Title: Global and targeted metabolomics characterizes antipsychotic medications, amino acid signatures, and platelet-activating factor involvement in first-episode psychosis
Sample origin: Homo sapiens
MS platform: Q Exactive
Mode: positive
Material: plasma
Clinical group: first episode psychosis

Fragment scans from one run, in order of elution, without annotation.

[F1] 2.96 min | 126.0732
56.9651=100
84.9596=62
102.9702=24
71.9518=11
93.0366=11
120.9808=11

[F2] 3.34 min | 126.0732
56.9651=100
84.9596=61
102.9702=21
93.0366=14
120.9807=14
71.9519=11
75.0260=2

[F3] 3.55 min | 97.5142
56.9651=100
55.9347=65
72.9371=47
90.9477=22

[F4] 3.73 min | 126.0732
56.9651=100
84.9596=66
102.9702=26
93.0366=20
120.9807=14
71.9519=11
75.0260=3
79.0210=2

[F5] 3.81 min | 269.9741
56.9650=100
182.9967=19
98.0961=13
185.0125=9
55.9345=5
94.0901=4
73.0606=3

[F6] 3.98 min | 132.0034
97.0077=100
72.9371=82
55.9347=61
122.0192=57
86.0963=51
90.9477=40
99.0034=26
71.9294=11
113.9633=11
107.0091=8
90.9032=7
88.0218=7
56.9652=7
75.0069=6
62.9296=6
64.0932=5

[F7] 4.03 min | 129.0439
97.0077=100
55.9347=52
56.9651=18
60.9579=17
55.0545=9
53.0025=8
88.9525=7
120.0234=5
78.9969=5
70.0652=4
59.9195=3

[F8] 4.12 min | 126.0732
56.9651=100
84.9596=65
102.9702=22
93.0366=19
120.9807=14
71.9519=11
75.0261=3
98.0600=2
79.0211=2

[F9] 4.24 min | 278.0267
56.9651=100
250.0049=55
231.9957=49
236.0715=11
168.9695=6
110.9915=5
111.0006=5

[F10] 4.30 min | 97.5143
56.9651=100
55.9347=41
72.9371=31
90.9477=11
94.8917=2
55.0542=2
56.0498=2
50.9639=2
53.9396=2

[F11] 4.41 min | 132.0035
72.9371=100
97.0075=83
55.9348=72
56.9650=58
90.9478=53
122.0192=48
86.0963=37
99.0031=29
113.9637=10
108.9587=7
53.0026=6
88.0218=6
64.0371=6
125.9613=6
81.9603=6

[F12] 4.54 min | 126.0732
56.9651=100
84.9596=70
93.0366=27
102.9702=27
71.9519=13
120.9808=13
75.0261=5
79.0209=4

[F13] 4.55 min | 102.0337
56.9651=100
97.0077=26
58.0655=4
84.9596=4
85.0285=3
58.9872=3

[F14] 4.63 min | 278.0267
56.9651=100
250.0055=45
231.9949=41
236.0713=18
255.0109=8
74.9753=6
273.0224=5
232.9986=4
237.0744=4
73.9914=4
149.0233=3
213.9839=3

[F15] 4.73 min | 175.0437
56.9651=100
97.0079=28
86.0058=25
55.9347=9
58.9953=6
125.0023=5
58.0656=5
57.0701=5
79.9435=5
57.9874=4
50.0156=4
98.9513=4
109.1312=4
66.0054=4

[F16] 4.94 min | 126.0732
56.9651=100
84.9596=78
93.0366=38
102.9702=24
120.9806=15
71.9519=10
75.0261=5
79.0210=4
126.0733=3

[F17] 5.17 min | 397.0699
56.9650=100
210.0445=46
254.0341=13
84.8885=6

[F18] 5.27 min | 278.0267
56.9651=100
250.0055=51
231.9949=48
236.0713=16
255.0105=11
74.9752=5
273.0214=5
73.9914=4
213.9841=4
237.0740=4
232.9977=4
251.0087=3
149.0235=3

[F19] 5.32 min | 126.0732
56.9651=100
84.9597=68
93.0366=34
102.9702=21
71.9519=14
120.9809=12
75.0260=6
79.0210=5

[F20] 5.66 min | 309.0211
56.9651=100
199.0277=85
281.0003=50
262.9897=38
184.0044=29
217.0378=17
304.0155=17
181.0173=16
201.0429=10
286.0042=9
202.0132=4
183.0333=4
299.0085=4
200.0314=3
244.9797=3
231.1820=3
165.9931=3
286.9237=3
58.0653=2
62.9293=2
263.9916=2
148.1035=2

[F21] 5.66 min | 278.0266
56.9650=100
250.0058=54
231.9956=44
255.0124=9
236.0725=9
199.1366=7
73.9915=4

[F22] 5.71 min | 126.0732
56.9651=100
84.9596=68
93.0366=50
102.9702=22
120.9807=13
71.9519=10
75.0262=8
79.0210=4
126.0734=3
91.9233=3

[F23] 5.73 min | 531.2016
531.2015=100
103.0388=17
91.9216=7
62.9819=5
473.1986=5
91.9271=4
468.2744=4
197.1100=3

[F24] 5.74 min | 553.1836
553.1848=100
62.9820=14
118.9712=12
265.7761=7
76.0856=7
186.9308=7
475.1717=6
214.1558=5

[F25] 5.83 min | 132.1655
91.9229=100
122.0193=92
72.9373=46
99.0031=43
97.0077=43
56.9651=38
132.1657=29
113.9631=20
53.0025=20
88.0211=17
85.9043=16

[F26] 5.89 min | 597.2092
597.2097=100
118.9718=29
62.9820=20
103.9843=7
77.9689=5
91.9230=4
187.8873=4
243.1934=4
240.0805=3
247.0710=3

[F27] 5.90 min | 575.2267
575.2283=100
103.0389=14
62.9819=12
118.9713=6
91.9240=6
63.9139=5
104.9921=2
147.0645=2
63.9111=2
478.6910=1
498.8227=1
342.9527=1
435.6624=1
95.8566=1

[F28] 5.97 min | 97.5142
56.9651=100
55.9347=19
72.9370=14
90.9475=9

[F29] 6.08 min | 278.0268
56.9651=100
250.0052=61
231.9950=56
255.0110=12
73.9912=5
273.0204=4
195.9751=4
71.9400=3
106.0035=3
98.9925=3
51.0232=3
70.8927=3

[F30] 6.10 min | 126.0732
56.9651=100
84.9596=67
93.0366=47
102.9702=19
71.9518=10
120.9810=8
79.0210=7
75.0261=5
